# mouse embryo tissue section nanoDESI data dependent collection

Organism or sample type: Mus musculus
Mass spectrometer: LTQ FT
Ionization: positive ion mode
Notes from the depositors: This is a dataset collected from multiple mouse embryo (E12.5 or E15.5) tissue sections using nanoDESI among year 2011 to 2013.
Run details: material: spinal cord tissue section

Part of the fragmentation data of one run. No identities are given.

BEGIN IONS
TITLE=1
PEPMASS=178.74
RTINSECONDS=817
161.081 100
151.121 17
150.086 22
123.122 14
122.075 39
121.023 27
118.998 21
105.008 46
89.968 42
88.944 52
END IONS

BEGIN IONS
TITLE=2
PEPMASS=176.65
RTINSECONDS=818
159.020 49
149.006 100
135.158 25
120.992 93
109.110 7
107.035 28
95.017 30
88.965 95
80.996 11
60.969 10
END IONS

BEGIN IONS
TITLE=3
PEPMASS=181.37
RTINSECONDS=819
164.100 20
163.007 100
135.145 30
123.062 48
121.053 10
110.994 6
107.071 9
105.022 14
98.069 6
95.067 11
END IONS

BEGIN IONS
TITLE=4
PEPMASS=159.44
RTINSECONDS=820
141.022 95
131.052 100
130.003 32
117.017 12
113.056 10
103.044 87
102.033 22
82.981 21
82.022 11
56.965 17
END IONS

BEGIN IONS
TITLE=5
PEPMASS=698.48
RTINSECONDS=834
681.269 55
680.324 63
679.301 50
671.381 46
655.143 47
653.115 94
639.717 58
638.605 100
574.475 54
573.471 75
END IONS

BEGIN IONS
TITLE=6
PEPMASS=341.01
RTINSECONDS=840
324.050 18
323.220 43
322.174 37
296.263 100
283.274 35
281.007 25
279.323 22
255.306 15
239.295 15
194.122 44
END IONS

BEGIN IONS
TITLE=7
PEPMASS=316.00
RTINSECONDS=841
298.106 78
271.127 99
258.084 84
256.228 93
199.241 34
181.090 60
169.931 94
165.000 100
159.969 46
148.844 44
END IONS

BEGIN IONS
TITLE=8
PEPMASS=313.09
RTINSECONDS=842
295.177 17
294.256 92
268.215 26
252.913 52
244.145 100
239.946 27
238.046 54
208.161 28
186.884 25
186.084 18
END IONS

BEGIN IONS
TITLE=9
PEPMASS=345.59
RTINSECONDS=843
327.282 61
326.390 15
315.303 15
304.986 100
301.349 14
287.176 67
213.032 17
203.034 15
200.054 68
163.918 16
END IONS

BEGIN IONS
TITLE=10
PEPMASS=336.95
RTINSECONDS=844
320.034 33
319.126 92
318.100 71
292.269 32
291.265 36
279.182 56
277.081 100
265.158 42
219.009 75
215.027 38
END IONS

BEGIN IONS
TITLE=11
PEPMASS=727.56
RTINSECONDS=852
700.288 41
699.343 100
698.281 21
669.511 23
655.350 12
654.211 15
653.325 36
623.373 30
373.417 15
305.207 14
END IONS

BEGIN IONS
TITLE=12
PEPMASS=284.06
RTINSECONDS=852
255.043 28
254.321 10
253.106 39
252.140 6
251.083 32
237.984 12
237.000 100
209.136 29
207.088 8
158.112 62
END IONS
